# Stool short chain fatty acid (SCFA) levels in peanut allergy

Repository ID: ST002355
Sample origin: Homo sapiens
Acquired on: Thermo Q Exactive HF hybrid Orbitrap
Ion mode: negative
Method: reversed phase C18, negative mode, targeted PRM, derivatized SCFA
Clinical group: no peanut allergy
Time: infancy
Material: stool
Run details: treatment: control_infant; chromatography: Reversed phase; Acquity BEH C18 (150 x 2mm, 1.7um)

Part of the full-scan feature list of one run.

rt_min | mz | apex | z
4.99 | 267.953 | 6.3e3 | -
4.99 | 191.931 | 7.5e3 | -
4.99 | 288.937 | 6.7e3 | -
4.99 | 166.894 | 6.2e3 | -
5.00 | 174.997 | 8.6e3 | -
5.00 | 369.906 | 7.0e3 | -
5.00 | 355.856 | 6.2e3 | -
5.00 | 268.094 | 6.2e3 | -
5.00 | 387.834 | 5.7e3 | -
5.01 | 346.802 | 6.6e3 | -
5.01 | 227.967 | 7.8e3 | -
5.01 | 225.846 | 6.3e3 | -
5.02 | 276.992 | 1.2e4 | -
5.02 | 341.004 | 9.9e3 | -
5.02 | 299.828 | 7.2e3 | -
5.02 | 203.013 | 6.6e3 | -
5.02 | 207.008 | 6.2e3 | -
5.02 | 242.887 | 5.9e3 | -
5.02 | 353.857 | 9.4e3 | -
5.02 | 217.013 | 7.0e3 | -
5.02 | 332.847 | 6.2e3 | -
5.02 | 253.904 | 5.9e3 | -
5.03 | 237.888 | 7.0e3 | -
5.03 | 160.982 | 6.1e3 | -
5.03 | 179.892 | 5.8e3 | -
5.03 | 360.105 | 2.1e4 | -
5.03 | 197.940 | 7.5e3 | -
5.03 | 429.860 | 6.8e3 | -
5.03 | 185.027 | 5.7e3 | -
5.04 | 154.898 | 6.6e3 | -
5.04 | 230.914 | 5.9e3 | -
5.04 | 186.892 | 5.8e3 | -
5.04 | 252.995 | 6.8e3 | -
5.05 | 191.019 | 9.3e3 | -
5.05 | 342.844 | 7.1e3 | -
5.05 | 235.992 | 2.7e4 | -
5.06 | 338.111 | 1.1e4 | -
5.06 | 227.901 | 6.7e3 | -
5.06 | 175.968 | 6.7e3 | -
5.06 | 315.834 | 6.2e3 | -
5.06 | 311.875 | 5.8e3 | -
5.06 | 318.875 | 6.6e3 | -
5.06 | 265.951 | 5.8e3 | -
5.06 | 191.930 | 5.7e3 | -
5.07 | 259.934 | 7.5e3 | -
5.08 | 179.902 | 6.0e3 | -
5.08 | 329.937 | 5.9e3 | -
5.08 | 168.980 | 6.7e3 | -
5.08 | 199.851 | 5.8e3 | -
5.09 | 174.828 | 7.8e3 | -
5.09 | 200.880 | 6.5e3 | -
5.09 | 240.911 | 6.8e3 | -
5.09 | 200.933 | 5.7e3 | -
5.09 | 187.097 | 5.7e3 | -
5.09 | 207.878 | 1.3e4 | -
5.09 | 194.933 | 6.4e3 | -
5.10 | 332.100 | 9.8e3 | -
5.10 | 175.941 | 6.6e3 | -
5.10 | 174.929 | 6.5e3 | -
5.10 | 255.951 | 6.2e3 | -
5.10 | 228.903 | 5.9e3 | -
5.10 | 359.853 | 5.8e3 | -
5.11 | 229.901 | 6.2e3 | -
5.11 | 185.081 | 6.0e3 | -
5.11 | 322.152 | 5.9e3 | -
5.12 | 235.989 | 3.0e4 | -
5.12 | 323.100 | 1.0e4 | -
5.12 | 174.996 | 8.4e3 | -
5.12 | 182.977 | 6.4e3 | -
5.12 | 358.811 | 6.3e3 | -
5.12 | 265.951 | 6.1e3 | -
5.12 | 152.978 | 5.9e3 | -
5.12 | 175.968 | 5.8e3 | -
5.13 | 174.863 | 5.8e3 | -
5.13 | 259.882 | 5.8e3 | -
5.14 | 237.035 | 6.2e3 | -
5.14 | 278.853 | 5.8e3 | -
5.15 | 369.861 | 7.1e3 | -
5.15 | 302.985 | 6.3e3 | -
5.15 | 353.857 | 9.2e3 | -
5.15 | 153.016 | 6.1e3 | -
5.16 | 369.906 | 7.2e3 | -
5.16 | 378.106 | 6.5e3 | -
5.16 | 235.863 | 2.8e4 | -
5.16 | 399.054 | 8.1e3 | -
5.16 | 191.019 | 7.7e3 | -
5.16 | 251.015 | 7.4e3 | -
5.16 | 293.053 | 7.3e3 | -
5.16 | 258.819 | 6.8e3 | -
5.16 | 161.045 | 5.9e3 | -
5.17 | 359.970 | 1.8e4 | -
5.17 | 217.958 | 9.6e3 | -
5.17 | 387.944 | 7.4e3 | -
5.17 | 381.015 | 2.4e4 | -
5.17 | 301.053 | 1.5e4 | -
5.17 | 256.890 | 9.2e3 | -
5.17 | 353.857 | 8.3e3 | -
5.17 | 418.846 | 6.9e3 | -
5.17 | 230.766 | 2.9e4 | -
5.17 | 361.968 | 1.2e4 | -
5.17 | 361.046 | 1.2e4 | -
5.17 | 321.038 | 1.0e4 | -
5.17 | 276.922 | 5.9e3 | -
5.18 | 291.008 | 1.3e4 | -
5.18 | 298.068 | 1.1e4 | -
5.18 | 276.992 | 1.1e4 | -
5.18 | 219.923 | 9.0e3 | -
5.18 | 174.828 | 7.1e3 | -
5.18 | 163.039 | 6.6e3 | -
5.18 | 397.973 | 6.4e3 | -
5.18 | 203.013 | 6.0e3 | -
5.18 | 326.075 | 2.8e4 | -
5.18 | 408.002 | 2.6e4 | -
5.18 | 264.076 | 2.1e4 | -
5.18 | 236.759 | 8.3e3 | -
5.18 | 475.989 | 6.7e3 | -
5.18 | 393.037 | 6.2e3 | -
5.18 | 330.839 | 6.2e3 | -
5.18 | 207.008 | 6.2e3 | -
5.18 | 249.942 | 6.0e3 | -
5.18 | 191.931 | 5.8e3 | -
5.19 | 254.892 | 1.2e4 | -
5.19 | 191.019 | 7.7e3 | -
5.19 | 257.857 | 7.7e3 | -
5.19 | 320.865 | 6.3e3 | -
5.19 | 221.950 | 6.5e3 | -
5.20 | 213.887 | 8.9e3 | -
5.20 | 231.871 | 8.3e3 | -
5.20 | 353.856 | 7.5e3 | -
5.20 | 329.937 | 5.9e3 | -
5.20 | 207.984 | 1.3e4 | -
5.20 | 169.050 | 5.8e3 | -
5.21 | 301.935 | 6.2e3 | -
5.21 | 318.875 | 6.4e3 | -
5.22 | 233.004 | 6.3e3 | -
5.22 | 172.957 | 5.9e3 | -
5.23 | 272.035 | 8.1e3 | -
5.23 | 191.019 | 7.1e3 | -
5.23 | 253.904 | 6.0e3 | -
5.23 | 171.027 | 5.7e3 | -
5.23 | 283.930 | 6.4e3 | -
5.24 | 353.857 | 1.0e4 | -
5.24 | 240.871 | 6.7e3 | -
5.24 | 194.933 | 6.0e3 | -
5.25 | 468.088 | 1.1e4 | -
5.25 | 191.931 | 6.8e3 | -
5.25 | 354.858 | 6.6e3 | -
5.25 | 231.854 | 5.9e3 | -
5.25 | 354.058 | 7.8e3 | -
5.25 | 185.027 | 6.7e3 | -
5.25 | 174.828 | 6.4e3 | -
5.26 | 264.910 | 6.9e3 | -
5.26 | 299.828 | 6.2e3 | -
5.26 | 248.900 | 7.1e3 | -
5.27 | 229.901 | 8.1e3 | -
5.27 | 353.857 | 8.0e3 | -
5.27 | 264.889 | 6.5e3 | -
5.27 | 359.853 | 6.3e3 | -
5.27 | 235.861 | 3.0e4 | -
5.27 | 159.886 | 6.3e3 | -
5.28 | 180.861 | 6.6e3 | -
5.28 | 258.819 | 6.4e3 | -
5.29 | 253.827 | 5.7e3 | -
5.29 | 166.894 | 6.0e3 | -
5.29 | 318.875 | 6.0e3 | -
5.29 | 209.929 | 5.8e3 | -
5.30 | 174.997 | 7.9e3 | -
5.30 | 278.853 | 5.9e3 | -
5.30 | 161.913 | 5.7e3 | -
5.30 | 194.057 | 1.1e4 | -
5.30 | 470.986 | 9.3e3 | -
5.30 | 150.998 | 7.7e3 | -
5.30 | 154.898 | 6.1e3 | -
5.31 | 213.887 | 8.4e3 | -
5.31 | 240.911 | 7.7e3 | -
5.31 | 240.871 | 6.8e3 | -
5.31 | 211.918 | 6.5e3 | -
5.31 | 235.862 | 2.9e4 | -
5.31 | 394.051 | 2.2e4 | -
5.31 | 222.052 | 7.3e3 | -
5.31 | 425.989 | 5.8e3 | -
5.32 | 180.923 | 1.0e4 | -
5.32 | 155.873 | 8.1e3 | -
5.32 | 298.940 | 7.4e3 | -
5.32 | 171.946 | 5.9e3 | -
5.32 | 174.914 | 8.6e3 | -
5.32 | 273.924 | 7.2e3 | -
5.32 | 210.983 | 6.9e3 | -
5.32 | 217.013 | 6.2e3 | -
5.32 | 222.899 | 6.2e3 | -
5.32 | 263.850 | 5.8e3 | -
5.33 | 304.016 | 1.0e4 | -
5.33 | 329.038 | 8.2e3 | -
5.33 | 353.856 | 6.5e3 | -
5.33 | 359.872 | 6.2e3 | -
5.33 | 369.861 | 6.0e3 | -
5.33 | 239.887 | 5.7e3 | -
5.33 | 191.019 | 9.3e3 | -
5.33 | 238.047 | 6.5e3 | -
5.34 | 302.019 | 3.0e4 | -
